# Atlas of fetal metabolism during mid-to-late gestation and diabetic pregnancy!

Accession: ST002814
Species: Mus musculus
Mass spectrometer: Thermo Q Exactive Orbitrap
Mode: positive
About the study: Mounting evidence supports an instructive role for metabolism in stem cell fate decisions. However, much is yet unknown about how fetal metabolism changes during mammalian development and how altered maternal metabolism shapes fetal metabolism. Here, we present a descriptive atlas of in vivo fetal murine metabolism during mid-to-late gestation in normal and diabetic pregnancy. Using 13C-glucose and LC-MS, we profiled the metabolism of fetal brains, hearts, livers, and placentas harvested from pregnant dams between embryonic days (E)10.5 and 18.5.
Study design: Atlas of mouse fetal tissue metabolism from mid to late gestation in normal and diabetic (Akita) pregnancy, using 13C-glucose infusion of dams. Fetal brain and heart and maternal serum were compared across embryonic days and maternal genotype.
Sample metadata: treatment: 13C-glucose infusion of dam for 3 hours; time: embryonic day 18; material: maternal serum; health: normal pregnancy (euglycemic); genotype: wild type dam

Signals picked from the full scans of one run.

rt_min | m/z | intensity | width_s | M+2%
7.17 | 853.434 | 5.7e4 | 33 | -
7.17 | 386.124 | 5.1e4 | 15 | -
7.17 | 248.094 | 5.0e4 | 12 | -
7.17 | 385.121 | 4.7e4 | 15 | -
7.17 | 106.086 | 4.2e4 | 21 | -
7.21 | 148.003 | 3.9e5 | 27 | -
7.21 | 156.083 | 2.7e5 | 15 | -
7.21 | 276.137 | 2.5e5 | 15 | -
7.21 | 86.060 | 2.1e5 | 18 | -
7.21 | 245.079 | 2.1e5 | 15 | -
7.21 | 273.127 | 1.6e5 | 18 | -
7.21 | 271.121 | 1.5e5 | 18 | -
7.21 | 331.110 | 1.4e5 | 18 | -
7.21 | 272.124 | 1.0e5 | 18 | -
7.21 | 337.130 | 8.9e4 | 18 | -
7.21 | 279.147 | 8.2e4 | 15 | -
7.21 | 233.112 | 7.2e4 | 19 | -
7.21 | 328.185 | 5.4e4 | 15 | -
7.27 | 314.145 | 3.2e5 | 21 | -
7.27 | 90.064 | 3.1e5 | 15 | -
7.27 | 90.058 | 2.0e5 | 15 | -
7.27 | 151.087 | 1.9e5 | 30 | -
7.27 | 307.112 | 1.5e5 | 18 | -
7.27 | 464.185 | 1.5e5 | 12 | -
7.27 | 90.047 | 1.5e5 | 24 | -
7.27 | 458.166 | 9.8e4 | 12 | -
7.27 | 910.460 | 5.6e4 | 39 | -
7.27 | 461.176 | 5.2e4 | 12 | -
7.27 | 417.023 | 4.9e4 | 18 | -
7.27 | 90.049 | 4.7e4 | 18 | -
7.31 | 465.097 | 3.3e5 | 15 | -
7.31 | 590.111 | 2.2e5 | 9 | -
7.31 | 343.163 | 1.8e5 | 24 | -
7.31 | 523.047 | 1.7e5 | 15 | -
7.31 | 773.074 | 1.6e5 | 18 | -
7.31 | 398.032 | 1.5e5 | 15 | -
7.31 | 376.049 | 1.3e5 | 12 | -
7.31 | 72.056 | 1.1e5 | 21 | -
7.31 | 134.062 | 1.1e5 | 18 | -
7.31 | 87.079 | 8.9e4 | 21 | -
7.31 | 126.006 | 8.9e4 | 21 | -
7.31 | 291.117 | 7.8e4 | 24 | -
7.31 | 301.141 | 6.5e4 | 30 | -
7.31 | 177.123 | 6.0e4 | 21 | -
7.31 | 131.081 | 6.0e4 | 18 | -
7.31 | 593.118 | 4.9e4 | 18 | -
7.31 | 297.138 | 4.8e4 | 15 | -
7.36 | 230.095 | 3.8e5 | 24 | -
7.36 | 132.119 | 3.7e5 | 18 | -
7.36 | 108.011 | 2.6e5 | 24 | -
7.36 | 90.065 | 2.0e5 | 15 | -
7.36 | 130.033 | 2.0e5 | 12 | -
7.36 | 90.032 | 1.8e5 | 24 | -
7.36 | 386.145 | 1.4e5 | 27 | -
7.36 | 970.474 | 8.5e4 | 36 | -
7.36 | 93.041 | 4.3e4 | 15 | -
7.41 | 130.065 | 2.4e5 | 15 | -
7.41 | 149.102 | 2.3e5 | 27 | -
7.41 | 392.165 | 1.7e5 | 27 | -
7.41 | 301.000 | 1.6e5 | 30 | -
7.41 | 126.037 | 9.6e4 | 15 | -
7.41 | 345.059 | 9.3e4 | 18 | -
7.41 | 647.132 | 8.0e4 | 12 | -
7.41 | 278.145 | 7.4e4 | 15 | -
7.41 | 127.021 | 6.6e4 | 15 | -
7.41 | 398.185 | 5.1e4 | 27 | -
7.46 | 130.034 | 2.9e5 | 18 | -
7.46 | 522.118 | 2.6e5 | 18 | -
7.46 | 225.122 | 2.2e5 | 18 | -
7.46 | 130.044 | 1.7e5 | 15 | -
7.46 | 130.054 | 1.5e5 | 24 | -
7.46 | 217.129 | 1.1e5 | 27 | -
7.46 | 544.100 | 8.8e4 | 15 | -
7.46 | 365.202 | 8.6e4 | 15 | -
7.46 | 131.037 | 6.4e4 | 21 | -
7.46 | 422.019 | 6.3e4 | 21 | -
7.46 | 85.029 | 4.0e4 | 24 | -
7.51 | 296.155 | 3.4e5 | 21 | -
7.51 | 189.123 | 2.4e5 | 21 | -
7.51 | 292.009 | 2.2e5 | 30 | -
7.51 | 272.090 | 1.4e5 | 15 | -
7.51 | 543.173 | 1.4e5 | 12 | -
7.51 | 85.048 | 1.4e5 | 21 | -
7.51 | 521.207 | 1.2e5 | 24 | -
7.51 | 515.187 | 9.4e4 | 21 | -
7.51 | 149.107 | 7.6e4 | 15 | -
7.51 | 100.076 | 3.5e4 | 30 | -
7.56 | 150.080 | 2.7e5 | 21 | -
7.56 | 130.088 | 2.4e5 | 30 | -
7.56 | 171.076 | 2.2e5 | 30 | -
7.56 | 130.010 | 2.1e5 | 24 | -
7.56 | 299.002 | 1.9e5 | 30 | -
7.56 | 185.032 | 1.4e5 | 21 | -
7.56 | 86.051 | 1.1e5 | 24 | -
7.56 | 150.134 | 1.0e5 | 21 | -
7.56 | 150.106 | 8.6e4 | 24 | -
7.56 | 130.059 | 8.5e4 | 18 | -
7.56 | 116.034 | 8.1e4 | 18 | -
7.56 | 261.144 | 7.8e4 | 18 | -
7.56 | 75.031 | 7.1e4 | 24 | -
7.56 | 150.037 | 7.1e4 | 24 | -
7.56 | 302.145 | 5.7e4 | 21 | -
7.56 | 131.013 | 4.6e4 | 21 | -
7.61 | 155.042 | 1.7e5 | 18 | -
7.61 | 338.154 | 1.1e5 | 15 | -
7.61 | 147.106 | 9.2e4 | 24 | -
7.61 | 151.083 | 7.8e4 | 21 | -
7.61 | 278.124 | 7.8e4 | 17 | -
7.61 | 234.076 | 7.5e4 | 18 | -
7.61 | 204.134 | 7.3e4 | 12 | -
7.61 | 173.091 | 7.2e4 | 12 | -
7.61 | 339.158 | 5.1e4 | 21 | -
7.66 | 177.087 | 2.8e5 | 30 | -
7.66 | 268.102 | 2.1e5 | 24 | -
7.66 | 146.092 | 1.6e5 | 17 | -
7.66 | 161.128 | 1.5e5 | 15 | -
7.66 | 274.122 | 1.2e5 | 24 | -
7.71 | 477.113 | 3.6e5 | 15 | -
7.71 | 147.125 | 3.4e5 | 17 | -
7.71 | 363.149 | 3.3e5 | 15 | -
7.71 | 147.102 | 2.3e5 | 27 | -
7.71 | 143.118 | 2.2e5 | 21 | -
7.71 | 456.058 | 2.0e5 | 15 | -
7.71 | 295.112 | 1.9e5 | 17 | -
7.71 | 208.117 | 9.6e4 | 21 | -
7.76 | 463.097 | 1.7e5 | 15 | -
7.76 | 222.107 | 1.3e5 | 18 | -
7.76 | 301.133 | 1.2e5 | 18 | -
7.76 | 265.023 | 9.6e4 | 20 | -
7.76 | 212.129 | 8.4e4 | 33 | -
7.76 | 514.117 | 8.4e4 | 12 | -
7.76 | 163.071 | 6.7e4 | 15 | -
7.76 | 326.107 | 6.5e4 | 12 | -
7.76 | 215.094 | 4.8e4 | 18 | -
7.76 | 240.142 | 3.4e4 | 15 | -
7.76 | 126.091 | 3.3e4 | 12 | -
7.81 | 189.087 | 3.5e5 | 20 | -
7.81 | 547.118 | 2.0e5 | 17 | -
7.81 | 257.061 | 8.9e4 | 18 | -
7.81 | 420.091 | 8.1e4 | 15 | -
7.81 | 259.067 | 5.7e4 | 15 | -
7.81 | 212.178 | 5.5e4 | 15 | -
7.86 | 190.070 | 3.4e5 | 17 | -
7.86 | 293.134 | 3.0e5 | 12 | -
7.86 | 330.964 | 2.5e5 | 21 | -
7.86 | 293.065 | 2.4e5 | 31 | -
7.86 | 139.018 | 2.3e5 | 30 | -
7.86 | 308.090 | 2.2e5 | 64 | -
7.86 | 346.020 | 2.0e5 | 17 | -
7.86 | 331.088 | 1.9e5 | 21 | -
7.86 | 331.005 | 1.7e5 | 18 | -
7.86 | 291.084 | 1.6e5 | 21 | -
7.86 | 256.057 | 8.1e4 | 15 | -
7.86 | 125.984 | 5.9e4 | 18 | -
7.91 | 618.111 | 2.0e5 | 21 | -
7.91 | 464.081 | 1.9e5 | 21 | -
7.91 | 247.092 | 1.8e5 | 24 | -
7.91 | 271.569 | 1.7e5 | 21 | -
7.91 | 175.071 | 1.1e5 | 24 | -
7.91 | 314.922 | 1.1e5 | 21 | -
7.91 | 88.038 | 9.8e4 | 18 | -
7.91 | 310.070 | 9.5e4 | 15 | -
7.91 | 146.043 | 9.0e4 | 12 | -
7.91 | 372.262 | 7.6e4 | 18 | -
7.91 | 433.330 | 7.5e4 | 107 | -
7.91 | 857.098 | 7.3e4 | 18 | -
7.91 | 661.261 | 7.0e4 | 18 | -
7.91 | 216.063 | 6.0e4 | 18 | -
7.91 | 192.077 | 6.0e4 | 14 | -
7.91 | 217.106 | 5.6e4 | 76 | -
7.91 | 195.122 | 5.4e4 | 43 | -
7.91 | 78.766 | 5.0e4 | 15 | -
7.91 | 180.044 | 4.1e4 | 28 | -
7.95 | 376.063 | 3.8e5 | 21 | -
7.95 | 339.034 | 3.7e5 | 21 | -
7.95 | 82.760 | 3.4e5 | 18 | -
7.95 | 287.054 | 3.4e5 | 18 | -
7.95 | 331.546 | 3.2e5 | 21 | -
7.95 | 629.126 | 3.2e5 | 15 | 36
7.95 | 71.678 | 2.8e5 | 18 | -
7.95 | 166.026 | 2.6e5 | 15 | -
7.95 | 73.564 | 2.4e5 | 15 | -
7.95 | 370.531 | 2.4e5 | 15 | -
7.95 | 498.561 | 2.2e5 | 18 | -
7.95 | 515.036 | 2.1e5 | 12 | -
7.95 | 645.604 | 1.8e5 | 12 | -
7.95 | 348.070 | 1.8e5 | 15 | -
7.95 | 623.133 | 1.7e5 | 18 | -
7.95 | 391.101 | 1.7e5 | 18 | -
7.95 | 125.985 | 1.7e5 | 15 | -
7.95 | 393.044 | 1.7e5 | 21 | -
7.95 | 331.980 | 1.6e5 | 9 | -
7.95 | 323.055 | 1.5e5 | 18 | -
7.95 | 507.049 | 1.4e5 | 18 | -
7.95 | 420.108 | 1.3e5 | 18 | -
7.95 | 624.131 | 1.3e5 | 17 | -
7.95 | 959.161 | 1.2e5 | 12 | -
7.95 | 410.017 | 1.1e5 | 15 | -
7.95 | 97.992 | 1.1e5 | 21 | -
7.95 | 472.017 | 1.1e5 | 18 | -
